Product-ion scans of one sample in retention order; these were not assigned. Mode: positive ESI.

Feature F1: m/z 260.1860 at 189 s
strong (>30%): 147.071 159.068 175.066
medium (5-30%): 146.064 158.067 160.069 172.078 176.066 183.069 184.077 184.155 185.089 186.095 187.095 188.079 198.920 225.042 230.119 242.160 243.156
weak (<5%): 120.048 148.084 173.090 202.097

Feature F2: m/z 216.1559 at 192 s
strong (>30%): 159.073
medium (5-30%): 120.059 130.075 144.047 160.077 162.075 172.081 173.086 185.073
weak (<5%): 93.060 105.050 159.899

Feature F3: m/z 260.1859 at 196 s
strong (>30%): 146.062 147.070 159.070 175.066 176.067 188.073
medium (5-30%): 107.053 115.058 116.052 130.075 140.052 144.048 145.044 160.077 162.058 172.079 174.064 184.077 186.083 189.077 200.109 202.097 207.057 222.183 226.134 232.174 235.087 258.161

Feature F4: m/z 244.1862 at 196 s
strong (>30%): 159.072 172.079
medium (5-30%): 98.063 120.051 145.052 158.067 166.068 184.080 185.094 196.072 242.156

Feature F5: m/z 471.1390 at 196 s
strong (>30%): 247.054
medium (5-30%): 165.035 179.070 183.145 190.040 201.165 214.133 223.077 225.071 233.156 245.172 248.048 263.001 265.062 268.237 291.185 294.064 321.260 370.179
weak (<5%): 384.205

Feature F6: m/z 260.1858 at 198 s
strong (>30%): 159.071 175.068
medium (5-30%): 130.075 146.067 147.071 148.084 162.054 164.854 172.076 176.074 186.096 187.061 188.072 189.095 190.093 214.130 258.171
weak (<5%): 184.077 190.172 218.096

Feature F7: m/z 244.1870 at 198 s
strong (>30%): 159.073 172.080
medium (5-30%): 154.078 158.059 160.074 173.090 175.058 184.082 185.087 187.095 188.085 197.063 198.102 211.112 212.132 216.115 225.118

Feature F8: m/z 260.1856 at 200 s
strong (>30%): 175.067
medium (5-30%): 131.094 146.062 147.072 158.066 159.070 162.056 172.083 174.055 176.072 186.089 188.077 189.074 190.066
weak (<5%): 118.065 144.053 148.076 154.164 163.058 185.081 198.093

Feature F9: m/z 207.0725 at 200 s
strong (>30%): 179.064
medium (5-30%): 84.962 102.041 130.046 152.057 153.049 154.046 163.123 180.066 188.076 196.062

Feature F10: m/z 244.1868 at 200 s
strong (>30%): 159.071
medium (5-30%): 146.066 147.062 160.086 161.078 167.071 170.055 172.078 179.057 184.080 185.090 186.058 197.090 200.081 202.096 224.105 242.166

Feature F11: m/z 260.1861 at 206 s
strong (>30%): 147.072 175.067
medium (5-30%): 146.059 158.067 159.071 160.076 162.062 172.079 176.067 186.084 187.101 188.076 242.156 258.159
weak (<5%): 130.071 174.060 189.078

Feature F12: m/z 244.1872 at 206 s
strong (>30%): 159.072
medium (5-30%): 120.047 130.075 132.045 146.063 147.070 153.082 158.062 160.081 172.080 173.089 174.089 175.066 184.081 185.090 186.065 189.118 191.228 210.094 242.162

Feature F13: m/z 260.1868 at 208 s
strong (>30%): 146.066 159.070 175.067 188.071
medium (5-30%): 147.071 158.063 160.077 162.056 172.081 176.069 186.097 190.084
weak (<5%): 104.053 198.093 211.075 242.153 258.162

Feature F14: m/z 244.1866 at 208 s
strong (>30%): 159.068 172.078
medium (5-30%): 98.063 130.068 146.060 154.075 156.078 158.942 160.074 161.078 162.059 173.123 175.066 184.077 184.140 185.099 188.068 198.093 212.113 224.115 241.990 242.159

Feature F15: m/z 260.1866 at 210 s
strong (>30%): 175.066
medium (5-30%): 146.063 147.070 158.066 159.070 160.078 162.057 172.083 176.070 188.076 189.081 198.091
weak (<5%): 173.085 174.055

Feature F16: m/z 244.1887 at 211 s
strong (>30%): 159.072
medium (5-30%): 101.951 130.068 145.054 146.067 156.078 158.059 160.077 168.086 169.071 170.974 172.077 173.092 175.073 183.071 184.077 185.081 234.286 242.163
weak (<5%): 132.082 147.070 200.121

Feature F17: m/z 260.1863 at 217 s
strong (>30%): 159.071 175.067
medium (5-30%): 144.048 146.065 147.072 158.060 160.081 162.058 172.077 176.074 186.094 188.074 198.093 258.159
weak (<5%): 189.082

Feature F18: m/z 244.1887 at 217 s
strong (>30%): 159.072
medium (5-30%): 144.052 158.061 160.075 172.082 184.080 185.088 186.095 242.158
weak (<5%): 130.068 168.084 173.086

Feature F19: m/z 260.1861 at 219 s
strong (>30%): 159.072 175.068
medium (5-30%): 130.069 147.071 158.060 160.070 162.058 172.081 176.072 186.089 188.076 199.100
weak (<5%): 146.066 148.077 189.079 214.126

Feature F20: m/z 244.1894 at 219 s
strong (>30%): 159.071
medium (5-30%): 160.075 172.082 173.085 175.064 184.080 186.093 242.161
weak (<5%): 92.067 130.068 158.062

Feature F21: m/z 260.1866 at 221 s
strong (>30%): 159.071 175.066
medium (5-30%): 146.064 147.072 160.075 162.060 172.081 176.071 186.091 188.074
weak (<5%): 158.061 200.114

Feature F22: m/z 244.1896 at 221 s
strong (>30%): 159.070
medium (5-30%): 160.076 172.080 184.078 186.099 242.152
weak (<5%): 130.068 158.064 173.084 185.086

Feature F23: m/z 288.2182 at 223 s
strong (>30%): 159.072 270.189 286.186
medium (5-30%): 86.100 132.053 157.083 160.073 173.098 180.077 183.062 184.079 186.085 191.952 197.090 198.098 199.104 201.091 223.133 247.122 253.272 271.192
weak (<5%): 172.085 175.064 176.085 185.090 246.120 269.978

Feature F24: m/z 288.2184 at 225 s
strong (>30%): 159.072 270.189
medium (5-30%): 160.075 172.081 184.080 198.095 199.098 271.191 286.190
weak (<5%): 175.065 186.092 187.099

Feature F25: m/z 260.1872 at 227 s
strong (>30%): 159.070 175.066
medium (5-30%): 130.068 146.063 147.071 158.064 160.073 162.057 172.080 176.072 186.091 188.073 198.097
weak (<5%): 148.074 184.079 187.096 258.153

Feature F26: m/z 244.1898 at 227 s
strong (>30%): 159.070
medium (5-30%): 160.076 172.078 173.085 175.068 184.078 185.084 242.158
weak (<5%): 147.074 158.065 186.092

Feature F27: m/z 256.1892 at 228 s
strong (>30%): 146.059 159.067 184.081 185.080 186.061 188.075 198.095
medium (5-30%): 104.053 120.040 130.067 133.072 144.047 156.085 158.065 160.073 171.070 172.080 173.084 174.058 175.067 183.068 195.134 196.070 199.102 200.117 202.090 212.105 226.119

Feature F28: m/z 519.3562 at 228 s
strong (>30%): 260.168
medium (5-30%): 162.058 198.084 210.048 244.173 258.152 259.153 261.162 278.958 290.086 304.060 327.988 332.227

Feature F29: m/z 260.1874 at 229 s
strong (>30%): 159.070 175.067
medium (5-30%): 146.063 147.072 158.063 160.075 162.057 172.078 176.071 186.092 188.074 198.093 200.109 258.161
weak (<5%): 184.077 189.079

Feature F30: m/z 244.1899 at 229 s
strong (>30%): 159.070 172.080 184.078 242.158
medium (5-30%): 130.067 160.076 168.087 173.083 185.085 186.093 198.094

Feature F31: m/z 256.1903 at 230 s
strong (>30%): 146.066 159.071 175.066 183.069 184.079 186.059 198.098 210.096
medium (5-30%): 128.061 129.044 130.072 138.112 147.069 154.069 169.104 170.067 176.072 185.092 188.073 189.083 191.060 197.089 199.105 200.078 202.139 212.104 228.150 254.164

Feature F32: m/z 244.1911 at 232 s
strong (>30%): 159.073
medium (5-30%): 160.074 172.080 173.085

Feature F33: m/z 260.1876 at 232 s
strong (>30%): 159.072 175.067
medium (5-30%): 146.062 147.072 158.066 160.076 162.059 176.070 186.091 188.075 189.080
weak (<5%): 148.077 172.079

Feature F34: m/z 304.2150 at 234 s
strong (>30%): 286.183 287.184
medium (5-30%): 94.065 145.059 146.066 147.070 148.076 158.065 159.072 160.069 162.059 163.058 172.076 174.080 175.066 178.047 183.066 184.089 185.079 186.060 188.068 198.096 213.117 216.113 257.171 268.173 284.203 302.171

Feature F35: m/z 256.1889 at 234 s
strong (>30%): 159.070 162.060 172.081 175.067 186.059
medium (5-30%): 123.997 130.075 146.062 147.070 158.071 168.086 173.081 173.946 174.064 177.045 184.080 185.080 188.097 198.093 199.090 200.081

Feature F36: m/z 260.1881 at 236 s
strong (>30%): 159.072 175.067
medium (5-30%): 146.064 147.072 158.064 160.075 162.060 172.079 176.071 186.094 188.073
weak (<5%): 130.070 189.080

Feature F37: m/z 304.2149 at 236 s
strong (>30%): 286.184
medium (5-30%): 109.107 174.055 175.066 176.076 188.077 197.090 198.101 216.068 240.114 257.161 302.184
weak (<5%): 143.062 158.056 159.069 160.077 181.079 230.124 241.155 287.186

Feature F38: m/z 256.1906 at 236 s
strong (>30%): 159.071 172.076 175.064 186.064
medium (5-30%): 117.063 120.047 131.073 144.078 146.067 147.070 158.059 174.063 176.068 183.075 184.077 185.083 187.064 188.079 200.086 201.081 202.088 212.144 228.102 249.049 254.145

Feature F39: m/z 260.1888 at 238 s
strong (>30%): 159.072 175.068 186.094
medium (5-30%): 130.069 144.049 146.064 147.071 158.062 160.074 162.060 172.081 176.071 187.097 188.075 200.110 258.182
weak (<5%): 173.085 214.127

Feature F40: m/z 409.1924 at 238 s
strong (>30%): 212.067 233.525

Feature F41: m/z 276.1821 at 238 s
strong (>30%): 175.066 274.186
medium (5-30%): 119.079 146.065 147.071 155.084 159.074 160.078 162.057 172.085 173.075 176.064 178.056 188.073 189.074 197.126 202.093 230.186 252.137 258.144 273.204
weak (<5%): 133.050 174.071 214.095 216.115 256.191

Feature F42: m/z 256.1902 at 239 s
strong (>30%): 159.069 172.076 175.068 184.083 186.062
medium (5-30%): 93.072 116.031 121.069 130.068 146.053 147.070 160.069 162.056 166.956 168.089 171.989 173.094 174.059 178.933 185.088 188.071 189.101 197.090 198.093 200.112 202.079 213.043 214.105

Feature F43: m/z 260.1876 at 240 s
strong (>30%): 175.068
medium (5-30%): 146.065 147.072 159.072 176.072 188.074 189.082 258.181

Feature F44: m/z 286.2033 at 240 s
strong (>30%): 147.068 172.078 175.066 176.065 184.081 198.090 202.097
medium (5-30%): 118.065 130.060 146.066 155.076 156.078 158.067 159.069 162.051 174.053 185.095 186.070 187.066 188.097 196.071 197.090 200.074 201.088 210.104 211.092 226.130 284.200

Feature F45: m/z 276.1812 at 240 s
strong (>30%): 147.070 175.065 274.182
medium (5-30%): 122.060 130.068 132.053 134.104 146.061 159.071 160.078 164.061 173.073 176.072 186.093 188.076 190.075 202.090 219.105 246.160 259.138 273.200
weak (<5%): 162.064 174.062 178.056 198.094 199.100 216.111 230.129

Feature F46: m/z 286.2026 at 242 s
strong (>30%): 158.063 159.073 160.087 172.082 175.068 176.075 184.078 185.080 198.099 200.072 202.097 240.143 268.178
medium (5-30%): 127.025 133.058 144.055 147.074 154.078 162.075 170.059 171.072 178.136 183.079 186.064 188.074 190.163 199.105 248.065

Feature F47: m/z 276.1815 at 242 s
strong (>30%): 175.067 274.186
medium (5-30%): 134.060 146.067 147.073 148.079 159.073 160.069 161.071 172.082 176.077 178.048 188.076 189.084 200.095 202.085 273.203
weak (<5%): 174.060 204.105

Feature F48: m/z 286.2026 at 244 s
strong (>30%): 146.062 159.072 172.079 175.062 176.077 183.073 184.084 185.091 198.094 199.100 200.084 240.148
medium (5-30%): 130.065 158.067 167.072 168.078 171.074 197.088 201.084 202.090 210.095 223.115 225.119 226.129 242.147 268.177 270.193 284.197

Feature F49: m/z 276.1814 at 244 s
strong (>30%): 175.067 274.186
medium (5-30%): 146.067 158.064 159.070 172.082 173.076 174.065 176.075 188.071 189.078 202.101 214.124 249.795 273.203
weak (<5%): 145.052 162.067 186.087

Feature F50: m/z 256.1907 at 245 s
strong (>30%): 159.072 172.081 175.066 186.060
medium (5-30%): 120.048 130.066 133.051 146.064 147.072 170.096 173.084 174.056 176.071 183.067 184.076 186.159 187.061 188.072 189.084 190.084 198.090 200.082 201.078 202.088 202.832 214.077
weak (<5%): 128.055 182.068

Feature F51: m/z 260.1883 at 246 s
strong (>30%): 175.068
medium (5-30%): 146.065 147.072 176.071 188.075
weak (<5%): 189.080

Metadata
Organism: Pseudomonas aeruginosa
Instrument: microTOF LC
Preparation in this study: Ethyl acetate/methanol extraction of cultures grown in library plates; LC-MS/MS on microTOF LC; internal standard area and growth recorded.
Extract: ethyl acetate/methanol
Strain: PA14
Genotype: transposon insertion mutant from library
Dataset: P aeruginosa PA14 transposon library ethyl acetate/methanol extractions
